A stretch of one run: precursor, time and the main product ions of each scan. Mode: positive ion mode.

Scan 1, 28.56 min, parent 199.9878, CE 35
82.9351;2%, 108.1144;2%, 158.8710;100%, 182.0767;16%, 183.9746;2%

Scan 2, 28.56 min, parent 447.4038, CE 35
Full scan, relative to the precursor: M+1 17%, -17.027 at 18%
254.7615;100%, 313.3472;24%, 359.0751;19%, 388.9615;18%, 391.0260;18%, 399.4064;18%, 419.2605;25%, 429.2761;86%, 432.2839;25%, 437.9092;24%

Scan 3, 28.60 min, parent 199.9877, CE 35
94.9446;2%, 98.0259;2%, 111.9066;4%, 128.9692;2%, 156.9107;3%, 158.8250;100%, 172.1764;3%, 181.1761;9%, 182.0566;17%

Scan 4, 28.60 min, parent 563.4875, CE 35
255.1086;100%, 313.2693;95%, 323.4023;66%, 463.3242;36%, 505.3608;56%, 516.5871;33%, 533.9492;43%, 545.5486;46%

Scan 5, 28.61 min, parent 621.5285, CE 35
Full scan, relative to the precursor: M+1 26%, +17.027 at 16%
205.1954;83%, 313.1785;61%, 371.1978;66%, 444.8552;100%, 447.3102;77%, 584.9651;60%, 604.3705;77%

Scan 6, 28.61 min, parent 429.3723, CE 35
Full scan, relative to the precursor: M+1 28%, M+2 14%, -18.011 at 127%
177.1090;8%, 209.1098;9%, 221.1612;6%, 235.1730;17%, 247.2095;8%, 369.3044;5%, 371.4179;12%, 410.3970;10%, 411.3515;100%, 414.0529;15%

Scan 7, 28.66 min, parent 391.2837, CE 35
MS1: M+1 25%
148.9920;100%, 150.0068;65%, 167.0385;11%, 278.8429;28%, 280.0250;28%, 316.2510;11%, 316.9595;13%, 347.1484;9%, 377.0787;29%, 379.9727;10%

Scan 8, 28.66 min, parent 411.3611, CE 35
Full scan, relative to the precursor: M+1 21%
139.1331;27%, 149.1450;26%, 163.1479;33%, 171.1276;43%, 177.1707;28%, 211.2014;69%, 215.0151;28%, 253.1174;37%, 255.1960;27%, 392.9575;100%

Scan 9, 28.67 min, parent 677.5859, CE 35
369.0225;100%, 426.9935;47%, 631.5708;50%, 659.5661;96%

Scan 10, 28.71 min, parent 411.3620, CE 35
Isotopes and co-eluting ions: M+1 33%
143.0657;12%, 175.1103;19%, 225.1672;13%, 252.9642;8%, 271.3349;13%, 283.1985;9%, 327.1075;12%, 355.4325;21%, 393.3687;100%, 402.1486;9%

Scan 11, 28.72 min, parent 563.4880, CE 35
255.0622;70%, 313.3174;100%, 370.8335;100%, 413.3618;27%, 451.0507;36%, 503.9985;25%, 519.2795;50%, 544.8481;85%, 545.7293;34%, 546.6004;32%

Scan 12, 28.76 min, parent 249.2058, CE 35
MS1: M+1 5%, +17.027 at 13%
100.8939;10%, 114.8834;32%, 116.9974;10%, 161.0975;3%, 173.0512;100%, 174.9403;5%, 191.0063;3%, 221.1536;2%, 225.9048;3%, 231.0582;19%

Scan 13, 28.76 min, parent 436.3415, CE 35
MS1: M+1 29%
177.0385;10%, 288.9959;7%, 391.3250;77%, 392.1650;100%, 401.2080;9%, 402.3440;12%, 418.7019;12%, 419.4238;22%, 421.7329;13%, 428.3157;7%

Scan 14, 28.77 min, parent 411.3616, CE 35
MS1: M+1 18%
135.1034;57%, 199.2015;50%, 227.2821;98%, 237.2949;45%, 239.1645;98%, 257.2794;60%, 271.0877;42%, 349.4116;86%, 369.6534;100%, 370.7114;68%

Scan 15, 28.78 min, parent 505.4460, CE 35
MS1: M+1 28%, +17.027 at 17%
148.8600;24%, 311.2632;73%, 313.1572;89%, 371.3402;30%, 419.2858;100%, 459.0956;49%, 487.3366;67%, 488.0112;30%, 496.1476;68%

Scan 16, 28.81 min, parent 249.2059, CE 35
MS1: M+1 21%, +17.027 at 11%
114.9159;40%, 116.9732;16%, 133.0861;3%, 173.0026;100%, 174.9577;11%, 193.0455;3%, 203.1020;4%, 207.9610;3%, 220.9615;4%, 231.0997;22%

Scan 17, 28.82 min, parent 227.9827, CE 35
186.8476;100%, 191.9381;4%, 198.9895;4%, 209.1452;8%, 210.1480;4%

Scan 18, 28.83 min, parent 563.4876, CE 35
255.1820;59%, 281.2267;19%, 312.8728;41%, 324.3915;100%, 325.3957;26%, 367.4175;22%, 389.2094;20%, 501.0021;28%, 522.8297;17%, 527.3222;50%

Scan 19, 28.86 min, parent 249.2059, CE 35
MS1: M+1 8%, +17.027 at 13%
100.9398;3%, 114.8888;36%, 116.9518;11%, 133.0306;3%, 172.9355;100%, 175.0063;8%, 193.0266;3%, 203.0664;5%, 207.9902;7%, 231.1577;19%

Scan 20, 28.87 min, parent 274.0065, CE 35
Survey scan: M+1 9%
125.9819;16%, 156.0119;16%, 170.8700;26%, 175.8675;17%, 210.2432;14%, 217.1801;22%, 226.9334;17%, 233.0057;64%, 255.2505;100%, 256.1276;96%

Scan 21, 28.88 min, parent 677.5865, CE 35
224.8823;80%, 421.3430;94%, 589.4556;100%

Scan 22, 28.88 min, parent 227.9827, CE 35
109.0100;3%, 171.0568;3%, 175.0905;2%, 182.9929;2%, 186.9343;100%, 207.0580;2%, 209.1662;7%, 210.0546;9%

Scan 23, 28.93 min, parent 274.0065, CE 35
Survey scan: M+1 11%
153.0049;29%, 181.2036;33%, 190.0298;31%, 217.1745;31%, 227.9935;49%, 231.1043;31%, 245.1111;65%, 246.7622;25%, 250.9820;53%, 256.2081;100%

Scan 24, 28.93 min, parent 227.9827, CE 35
116.1314;2%, 143.0049;2%, 186.9727;100%, 209.2139;5%, 210.2122;7%

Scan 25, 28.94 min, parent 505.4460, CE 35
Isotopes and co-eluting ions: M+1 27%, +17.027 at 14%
255.0406;27%, 264.9388;13%, 267.2686;33%, 287.0981;20%, 289.0203;17%, 311.0746;31%, 313.0943;100%, 387.3290;11%, 464.5151;16%, 487.3687;40%

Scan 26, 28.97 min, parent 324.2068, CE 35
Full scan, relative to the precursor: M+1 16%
212.1417;3%, 268.1679;100%

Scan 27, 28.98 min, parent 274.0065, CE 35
172.0479;20%, 176.8618;9%, 201.0736;19%, 213.1725;9%, 232.9224;71%, 244.0821;17%, 246.1385;10%, 251.1465;9%, 255.1970;90%, 256.1388;100%

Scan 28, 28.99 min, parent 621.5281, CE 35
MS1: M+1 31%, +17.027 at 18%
268.9680;51%, 314.1701;47%, 402.0562;55%, 447.0056;63%, 580.3288;43%, 603.6483;52%, 613.7663;100%

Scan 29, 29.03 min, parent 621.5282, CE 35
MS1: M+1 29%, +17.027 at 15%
313.0638;100%, 502.9229;34%, 544.0378;66%, 602.9489;68%, 604.2269;79%

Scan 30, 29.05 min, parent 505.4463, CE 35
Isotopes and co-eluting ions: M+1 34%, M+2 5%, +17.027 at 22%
249.0213;57%, 254.7216;96%, 313.3463;100%, 329.3325;76%, 407.7997;49%, 415.8584;64%, 448.2126;39%, 460.2950;51%, 486.7694;82%, 488.1807;75%

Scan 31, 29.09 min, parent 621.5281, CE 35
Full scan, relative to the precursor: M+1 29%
251.0212;34%, 254.7277;29%, 537.0547;64%, 563.3528;100%, 581.1102;61%, 603.2533;32%

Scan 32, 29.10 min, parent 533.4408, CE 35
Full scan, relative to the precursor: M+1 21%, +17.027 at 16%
291.1418;39%, 331.7722;100%, 420.8910;49%, 480.0283;85%, 501.4123;59%

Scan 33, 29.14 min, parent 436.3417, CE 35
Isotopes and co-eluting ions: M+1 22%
167.0572;6%, 197.1470;13%, 232.8958;5%, 331.0070;6%, 377.8889;5%, 391.1567;36%, 392.2201;100%, 395.4820;7%, 419.1407;15%, 422.0205;6%

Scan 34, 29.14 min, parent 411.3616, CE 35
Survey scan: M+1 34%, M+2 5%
174.8873;17%, 183.1843;9%, 233.1667;16%, 239.1931;21%, 253.1646;14%, 353.3223;18%, 369.8966;17%, 379.1093;9%, 393.4565;100%, 395.9797;14%

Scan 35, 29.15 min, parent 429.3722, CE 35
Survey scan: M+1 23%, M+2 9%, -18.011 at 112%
197.0288;4%, 203.0528;9%, 235.1218;9%, 239.1490;5%, 247.3016;8%, 341.2521;12%, 353.6888;6%, 383.4514;14%, 384.2641;5%, 411.4511;100%

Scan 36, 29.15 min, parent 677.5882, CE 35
309.3788;100%, 608.4023;35%, 632.2934;17%, 642.7244;43%

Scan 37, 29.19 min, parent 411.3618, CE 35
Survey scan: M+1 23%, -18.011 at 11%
147.1688;16%, 157.0692;49%, 175.0678;17%, 201.0560;19%, 329.6602;17%, 349.0739;14%, 368.1426;13%, 369.3224;33%, 383.1709;44%, 393.3875;100%

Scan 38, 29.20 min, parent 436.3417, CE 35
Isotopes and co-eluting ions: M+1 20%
150.0827;4%, 154.1729;4%, 191.2290;3%, 195.0604;3%, 285.0154;5%, 337.4164;4%, 391.4178;37%, 392.2441;100%, 393.2612;12%, 395.8827;8%

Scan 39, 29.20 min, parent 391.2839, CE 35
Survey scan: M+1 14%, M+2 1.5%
148.9538;100%, 149.9523;55%, 166.8786;19%, 167.9864;35%, 253.0812;12%, 279.0495;20%, 280.1053;30%, 303.1889;18%, 307.2568;18%, 373.8734;13%

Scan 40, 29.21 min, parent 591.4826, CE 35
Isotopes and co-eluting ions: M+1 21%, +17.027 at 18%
441.4850;60%, 459.7759;51%, 542.6345;51%, 547.1031;100%, 549.9059;47%, 563.0628;43%, 567.9224;31%

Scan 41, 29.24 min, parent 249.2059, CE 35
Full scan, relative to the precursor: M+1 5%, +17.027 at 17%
101.0251;5%, 114.9770;32%, 116.9219;8%, 153.0462;2%, 172.9493;100%, 174.9787;6%, 202.9697;3%, 208.0814;4%, 220.9556;4%, 230.8932;12%

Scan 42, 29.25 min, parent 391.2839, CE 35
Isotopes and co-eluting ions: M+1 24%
149.0097;100%, 150.0649;40%, 167.0880;44%, 168.0470;20%, 280.0850;25%, 329.1813;10%, 359.3438;18%, 364.7711;18%, 372.3557;11%, 374.2721;29%

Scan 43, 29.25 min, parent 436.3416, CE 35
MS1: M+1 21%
251.2744;4%, 258.1116;4%, 289.7778;5%, 363.8698;4%, 391.0078;50%, 392.0447;100%, 409.2936;4%, 411.0531;5%, 419.2367;21%, 428.0125;19%

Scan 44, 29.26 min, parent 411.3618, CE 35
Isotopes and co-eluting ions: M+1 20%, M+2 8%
128.9651;11%, 143.1711;13%, 145.0102;11%, 157.1492;26%, 275.3025;28%, 351.4058;17%, 369.9100;17%, 388.0430;10%, 393.3288;100%, 394.1390;17%

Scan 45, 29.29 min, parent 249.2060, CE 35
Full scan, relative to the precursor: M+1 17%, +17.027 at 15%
101.0163;5%, 114.9268;29%, 116.9343;12%, 132.9814;4%, 172.9095;100%, 174.9108;5%, 193.1973;5%, 205.0680;3%, 221.1859;3%, 231.0753;22%

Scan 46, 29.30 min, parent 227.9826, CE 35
135.0520;2%, 165.2036;3%, 186.9239;100%, 199.2144;3%, 204.9028;5%, 210.1909;5%, 211.1437;2%

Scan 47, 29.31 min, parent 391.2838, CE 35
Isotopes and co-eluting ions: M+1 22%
148.9855;100%, 149.8994;56%, 167.0359;24%, 185.1849;11%, 279.2650;31%, 280.0125;68%, 329.0931;13%, 334.0680;15%, 354.1919;9%, 382.7265;8%

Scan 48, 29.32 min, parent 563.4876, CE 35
232.9297;25%, 313.1181;100%, 324.3379;23%, 327.1917;29%, 341.4070;46%, 371.1896;29%, 504.0307;23%, 534.6562;61%, 535.4336;50%, 540.8339;27%

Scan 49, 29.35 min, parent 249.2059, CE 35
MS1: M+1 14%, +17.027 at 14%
100.9309;9%, 114.9266;29%, 116.9599;15%, 173.0101;100%, 174.8810;10%, 179.0757;2%, 188.9033;3%, 193.1147;6%, 203.0820;3%, 231.1011;16%

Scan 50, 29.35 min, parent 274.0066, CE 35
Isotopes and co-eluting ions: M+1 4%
143.1696;15%, 162.9871;14%, 171.9963;14%, 213.9872;14%, 228.1120;18%, 230.9135;12%, 233.0053;100%, 241.8563;20%, 255.1327;89%, 256.1168;75%

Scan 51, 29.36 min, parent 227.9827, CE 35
186.9450;100%, 209.1418;8%, 210.0677;6%

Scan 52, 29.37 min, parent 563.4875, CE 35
233.0426;25%, 273.2707;34%, 313.2576;90%, 324.3985;86%, 371.0667;21%, 423.1039;36%, 482.8588;34%, 517.8069;18%, 544.8252;25%, 546.1050;100%

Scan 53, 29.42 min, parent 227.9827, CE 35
186.8704;100%, 191.0952;5%, 208.9810;8%, 210.1727;4%

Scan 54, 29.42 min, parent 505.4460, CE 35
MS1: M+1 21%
175.0598;14%, 255.0396;18%, 256.2579;18%, 283.3215;13%, 313.3158;100%, 329.1105;12%, 473.9034;22%

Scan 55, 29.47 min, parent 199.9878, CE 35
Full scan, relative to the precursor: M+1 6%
83.8667;2%, 158.8900;100%, 171.1648;2%, 172.0944;5%, 181.0899;3%, 182.1178;9%

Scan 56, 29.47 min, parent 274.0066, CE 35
145.1027;24%, 150.1625;15%, 163.0804;15%, 170.1105;13%, 201.2076;13%, 216.2015;17%, 233.1300;89%, 246.1610;20%, 255.2139;100%, 257.2047;25%

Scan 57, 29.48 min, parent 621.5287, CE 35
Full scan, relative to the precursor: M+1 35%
255.2163;46%, 256.7984;65%, 505.5989;39%, 561.1386;29%, 562.2469;61%, 576.7073;100%, 591.3722;68%, 597.6312;87%, 602.4705;61%, 604.5714;61%

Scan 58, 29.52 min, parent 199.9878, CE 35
95.9791;4%, 108.0450;5%, 112.1429;3%, 158.9283;100%, 164.0693;2%, 182.0437;3%

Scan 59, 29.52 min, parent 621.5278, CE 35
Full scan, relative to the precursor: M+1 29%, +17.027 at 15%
282.8920;79%, 491.1628;100%, 511.7333;49%, 534.4407;91%, 575.4178;78%, 611.8863;78%

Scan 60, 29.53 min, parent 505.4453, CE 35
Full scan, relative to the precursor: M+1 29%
197.0986;38%, 313.1539;100%, 428.5164;38%, 460.3961;47%, 464.1013;30%, 486.7551;32%, 487.6514;52%

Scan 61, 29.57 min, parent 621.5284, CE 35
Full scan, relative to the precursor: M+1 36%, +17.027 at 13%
229.0923;43%, 233.0924;43%, 389.7010;64%, 601.4647;100%, 602.9033;100%, 605.9507;39%

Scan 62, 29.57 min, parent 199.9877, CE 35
97.9599;2%, 109.0435;2%, 158.8743;100%, 172.0608;3%, 176.8761;3%, 182.0330;8%

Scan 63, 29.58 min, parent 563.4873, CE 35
254.7133;57%, 311.0626;53%, 312.8387;100%, 392.9649;37%, 497.4219;29%, 515.9089;73%, 519.8401;37%, 522.8895;32%, 535.0605;37%, 544.4922;37%

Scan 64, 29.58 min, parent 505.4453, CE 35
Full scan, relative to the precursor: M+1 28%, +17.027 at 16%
282.3500;27%, 284.2555;29%, 315.0287;53%, 361.3982;34%, 370.9688;31%, 407.4454;58%, 433.1235;46%, 486.6550;45%, 487.5287;100%, 501.7508;51%

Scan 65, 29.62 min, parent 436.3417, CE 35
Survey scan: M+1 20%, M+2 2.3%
148.8784;4%, 155.0756;4%, 313.2036;4%, 343.2635;5%, 391.0880;16%, 392.1034;100%, 395.9730;4%, 410.4889;5%, 419.4249;21%, 427.7715;6%

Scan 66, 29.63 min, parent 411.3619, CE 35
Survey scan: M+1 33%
131.0490;10%, 253.3054;14%, 257.2230;12%, 269.2818;13%, 366.9541;22%, 369.8958;29%, 387.8044;17%, 393.2989;100%, 395.9639;23%, 402.4019;19%

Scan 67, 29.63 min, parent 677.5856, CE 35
253.2518;37%, 551.6027;44%, 588.6369;35%, 605.3132;41%, 622.6016;48%, 660.2713;100%

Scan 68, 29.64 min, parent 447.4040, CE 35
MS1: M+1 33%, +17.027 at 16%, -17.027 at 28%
195.1010;21%, 255.0334;43%, 296.6797;26%, 312.7938;97%, 392.1295;23%, 403.8161;26%, 411.4768;35%, 429.3376;100%, 431.6627;27%, 438.4917;49%

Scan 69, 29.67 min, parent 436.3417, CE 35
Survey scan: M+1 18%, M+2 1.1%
391.1250;100%, 417.4801;2%, 418.8464;3%

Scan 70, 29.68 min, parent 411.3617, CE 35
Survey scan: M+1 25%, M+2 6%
132.8908;15%, 149.1949;18%, 163.2011;11%, 211.1448;13%, 213.1305;20%, 271.2455;39%, 295.1485;10%, 365.0260;15%, 393.4164;100%, 395.9258;10%

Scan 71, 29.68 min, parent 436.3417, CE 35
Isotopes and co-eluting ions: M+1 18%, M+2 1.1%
230.2880;7%, 283.2420;4%, 365.3163;9%, 391.4393;67%, 392.2177;100%, 395.9332;13%, 397.7086;4%, 408.2338;9%, 410.2763;5%, 419.1764;56%

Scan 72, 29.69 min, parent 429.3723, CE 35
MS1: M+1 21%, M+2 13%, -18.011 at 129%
204.9788;11%, 235.2113;8%, 253.0886;10%, 315.6973;14%, 322.9692;10%, 325.2012;8%, 327.2557;13%, 382.3968;8%, 383.4136;15%, 411.4650;100%

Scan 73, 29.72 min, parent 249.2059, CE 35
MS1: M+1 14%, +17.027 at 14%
97.1286;2%, 114.9224;30%, 116.9085;12%, 132.9006;4%, 173.0058;100%, 175.0196;16%, 189.1922;2%, 193.0271;4%, 221.1929;3%, 231.0789;19%

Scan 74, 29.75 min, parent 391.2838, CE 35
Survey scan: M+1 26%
148.9953;100%, 149.9328;53%, 167.0745;22%, 228.1357;6%, 239.2029;8%, 251.2154;6%, 278.8623;6%, 280.0049;14%, 343.9135;5%, 374.2910;8%

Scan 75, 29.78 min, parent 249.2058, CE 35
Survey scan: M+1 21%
114.9337;42%, 116.9000;13%, 173.0859;100%, 174.9499;6%, 193.2238;7%, 203.1965;5%, 204.9455;4%, 231.1109;12%

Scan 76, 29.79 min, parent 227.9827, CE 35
156.0284;2%, 165.1299;3%, 186.9064;100%, 191.1486;2%, 209.2101;4%, 210.0856;10%

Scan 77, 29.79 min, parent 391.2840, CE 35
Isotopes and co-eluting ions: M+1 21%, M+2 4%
148.9965;100%, 149.8909;9%, 167.0440;19%, 167.9511;7%, 210.9334;8%, 265.7521;6%, 347.3706;7%, 348.9484;9%, 373.7202;14%, 374.3505;13%

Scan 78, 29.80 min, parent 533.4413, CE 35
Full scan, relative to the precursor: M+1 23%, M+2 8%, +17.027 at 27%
282.2515;42%, 283.3015;50%, 486.7589;54%, 515.5404;100%

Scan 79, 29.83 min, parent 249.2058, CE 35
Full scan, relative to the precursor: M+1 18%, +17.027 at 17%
100.8863;6%, 114.9486;34%, 116.9886;6%, 173.0345;100%, 175.0258;7%, 193.0456;2%, 207.9671;6%, 231.0634;17%

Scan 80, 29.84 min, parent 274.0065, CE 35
163.0274;28%, 172.1757;17%, 210.8987;25%, 217.0445;29%, 227.2522;15%, 230.2598;29%, 232.8495;100%, 238.9253;20%, 255.2473;87%, 256.1516;97%

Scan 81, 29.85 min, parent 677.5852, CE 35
368.7083;100%, 547.9739;50%, 623.0307;62%

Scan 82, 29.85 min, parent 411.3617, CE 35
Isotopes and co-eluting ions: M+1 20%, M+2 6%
212.1945;3%, 253.2056;3%, 255.2268;5%, 273.1693;7%, 301.2540;9%, 340.1202;4%, 377.4104;4%, 385.4632;8%, 395.4202;100%, 396.2736;4%

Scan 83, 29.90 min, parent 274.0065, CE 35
175.0777;26%, 177.2238;22%, 205.7606;13%, 228.1342;25%, 232.8412;100%, 242.0303;9%, 246.1313;10%

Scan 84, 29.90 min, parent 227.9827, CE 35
186.9449;100%, 209.2219;10%, 210.0126;4%, 211.1146;3%

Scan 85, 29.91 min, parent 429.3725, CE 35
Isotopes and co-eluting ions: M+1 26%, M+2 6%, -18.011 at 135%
177.0534;6%, 221.0374;11%, 247.3030;6%, 259.2578;4%, 271.1874;4%, 303.2531;6%, 312.3106;4%, 341.0528;6%, 410.4579;13%, 411.3818;100%

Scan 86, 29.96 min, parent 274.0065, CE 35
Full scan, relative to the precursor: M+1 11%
147.0508;9%, 203.1562;9%, 214.9734;9%, 229.2121;10%, 232.9510;96%, 246.0688;19%, 251.0645;11%, 255.2853;100%, 256.1698;44%, 257.3076;12%

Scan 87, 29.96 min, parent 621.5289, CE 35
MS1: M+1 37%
251.0599;27%, 301.6073;61%, 318.4487;69%, 373.3083;45%, 549.6406;100%

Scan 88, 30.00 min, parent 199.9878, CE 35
93.0274;2%, 98.0736;2%, 106.9792;2%, 158.9473;100%, 170.9694;3%, 172.0204;4%, 182.1010;7%

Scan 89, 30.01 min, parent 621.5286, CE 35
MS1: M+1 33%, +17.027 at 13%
254.9565;40%, 313.2841;100%, 369.8978;36%, 420.3535;52%, 505.1473;45%, 526.3972;52%, 579.9476;44%, 584.8862;52%, 603.2668;48%

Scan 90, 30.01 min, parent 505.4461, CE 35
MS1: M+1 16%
256.8757;36%, 312.9925;100%, 423.3397;24%, 463.2624;36%, 463.9133;43%, 487.0156;48%, 488.0356;45%, 505.4443;21%

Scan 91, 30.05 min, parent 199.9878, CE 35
82.9415;3%, 96.9513;2%, 158.8478;100%, 172.0690;3%, 181.9454;7%

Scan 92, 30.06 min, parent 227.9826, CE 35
186.9306;100%, 209.0636;7%, 209.8723;2%

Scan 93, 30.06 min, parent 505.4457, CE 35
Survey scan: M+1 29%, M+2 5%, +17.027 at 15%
313.1379;100%, 371.2832;31%, 459.4254;54%, 497.0088;100%

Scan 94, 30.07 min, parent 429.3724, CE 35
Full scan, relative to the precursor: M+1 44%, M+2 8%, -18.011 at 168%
235.0833;35%, 299.3442;43%, 323.2911;22%, 369.7145;22%, 371.2387;100%, 383.4695;34%, 393.4599;56%, 394.0962;23%, 410.8956;37%, 412.2952;23%

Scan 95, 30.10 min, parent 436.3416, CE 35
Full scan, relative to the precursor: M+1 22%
149.0794;4%, 391.0329;100%

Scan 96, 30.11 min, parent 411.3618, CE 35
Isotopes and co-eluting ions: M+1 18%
147.0526;14%, 157.0080;26%, 163.2135;17%, 177.1114;18%, 183.1144;15%, 275.1833;12%, 309.3165;11%, 349.9442;13%, 369.8469;14%, 393.4322;100%

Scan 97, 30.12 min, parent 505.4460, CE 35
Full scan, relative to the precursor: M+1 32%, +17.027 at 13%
313.2919;100%, 370.9630;20%, 428.8307;24%, 460.1174;22%, 486.3400;30%, 488.3756;30%, 493.8327;39%

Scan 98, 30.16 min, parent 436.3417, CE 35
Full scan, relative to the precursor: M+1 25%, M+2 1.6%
260.7269;5%, 391.2095;100%, 406.3095;4%, 415.3632;2%, 418.1535;3%, 418.9524;3%

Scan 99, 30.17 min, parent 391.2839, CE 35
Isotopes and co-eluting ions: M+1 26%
149.0009;100%, 150.0286;64%, 167.0180;23%, 279.1746;22%, 279.8277;23%, 305.1604;9%, 331.2181;7%, 347.2538;14%, 351.0197;7%, 352.1994;11%

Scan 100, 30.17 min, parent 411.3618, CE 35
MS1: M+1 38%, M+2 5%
135.0240;25%, 146.9865;12%, 156.9765;28%, 174.9955;28%, 177.0499;18%, 287.1901;11%, 351.3109;11%, 370.1461;13%, 383.1367;11%, 393.4094;100%

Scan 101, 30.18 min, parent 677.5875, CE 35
311.2533;57%, 336.3643;76%, 369.3798;90%, 574.9703;71%, 631.1818;100%, 654.3770;90%

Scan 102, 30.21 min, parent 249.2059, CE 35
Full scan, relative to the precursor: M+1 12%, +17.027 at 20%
100.8964;5%, 114.9669;31%, 116.9400;15%, 172.9936;100%, 175.1496;4%, 203.0299;4%, 231.1228;15%

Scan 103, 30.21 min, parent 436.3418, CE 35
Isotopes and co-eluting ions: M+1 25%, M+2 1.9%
267.2809;6%, 283.2684;11%, 349.0540;8%, 377.1544;6%, 391.1076;25%, 392.1476;100%, 394.7011;6%, 395.9836;11%, 418.9721;20%, 422.7279;11%

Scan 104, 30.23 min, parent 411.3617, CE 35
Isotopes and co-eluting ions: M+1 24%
145.1168;15%, 157.0484;19%, 158.8177;9%, 171.0003;15%, 239.2395;10%, 310.3857;23%, 365.1773;18%, 370.0650;11%, 383.2734;10%, 393.4141;100%

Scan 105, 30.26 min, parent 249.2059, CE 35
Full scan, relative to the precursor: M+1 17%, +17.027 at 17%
114.9306;37%, 116.9891;9%, 161.0712;2%, 173.0302;100%, 174.9065;10%, 193.1589;5%, 203.0570;3%, 207.9413;3%, 221.1133;3%, 231.0889;23%

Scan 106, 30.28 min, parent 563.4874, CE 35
203.0958;61%, 313.2686;39%, 327.3265;61%, 371.2090;36%, 413.1646;70%, 446.0313;79%, 499.5684;33%, 516.8141;79%, 518.4751;33%, 545.6336;100%

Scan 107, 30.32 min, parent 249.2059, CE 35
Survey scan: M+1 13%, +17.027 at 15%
100.8965;8%, 114.9179;30%, 116.8577;15%, 173.0049;100%, 174.9376;6%, 193.1047;6%, 202.9867;5%, 208.0165;3%, 221.0819;5%, 231.1625;15%

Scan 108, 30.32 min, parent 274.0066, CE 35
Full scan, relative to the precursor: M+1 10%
160.9145;13%, 173.1571;15%, 190.1409;26%, 213.2176;17%, 230.9891;19%, 232.8519;88%, 243.1047;32%, 255.2636;49%, 256.2616;100%, 258.0843;21%

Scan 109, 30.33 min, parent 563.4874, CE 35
313.0214;100%, 340.9163;35%, 357.0133;32%, 447.1617;32%, 458.8991;35%, 484.1716;42%, 522.0710;35%, 533.3669;81%, 535.5558;58%, 545.4086;26%

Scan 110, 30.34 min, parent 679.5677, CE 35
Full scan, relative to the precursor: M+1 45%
232.9545;91%, 613.8702;100%, 632.9341;100%

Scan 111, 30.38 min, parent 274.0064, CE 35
163.1526;34%, 184.9979;29%, 188.9193;18%, 203.2167;48%, 229.1359;22%, 230.1377;21%, 233.0127;100%, 255.1064;47%, 256.0459;60%, 257.0517;29%

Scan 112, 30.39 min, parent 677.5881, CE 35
309.2938;47%, 369.3922;61%, 603.7931;100%, 630.6777;39%, 637.0602;61%, 659.5999;69%

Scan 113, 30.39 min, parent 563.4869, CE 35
255.0627;54%, 300.9855;48%, 312.9356;52%, 371.0690;100%, 470.3453;22%, 512.3209;33%, 532.2729;33%, 541.5462;50%, 545.2505;82%, 553.8442;44%

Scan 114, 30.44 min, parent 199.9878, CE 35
98.1311;2%, 158.9000;100%, 182.0654;12%

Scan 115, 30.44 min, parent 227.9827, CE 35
186.8808;100%, 209.1749;9%, 210.1265;3%

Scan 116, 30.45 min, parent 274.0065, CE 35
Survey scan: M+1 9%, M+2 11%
120.9147;11%, 172.2140;10%, 203.1405;11%, 227.2721;11%, 232.9776;55%, 253.0829;18%, 253.9280;11%, 255.2435;100%, 256.0448;34%, 259.1938;10%

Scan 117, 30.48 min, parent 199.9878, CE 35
97.8692;3%, 158.9169;100%, 181.8675;5%

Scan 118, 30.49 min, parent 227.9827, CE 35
186.9141;100%, 191.2238;4%, 210.1004;4%

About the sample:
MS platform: LTQ-FT (Thermo Fisher Scientific)
This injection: blank injection
Data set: LC-MS analysis of parsley
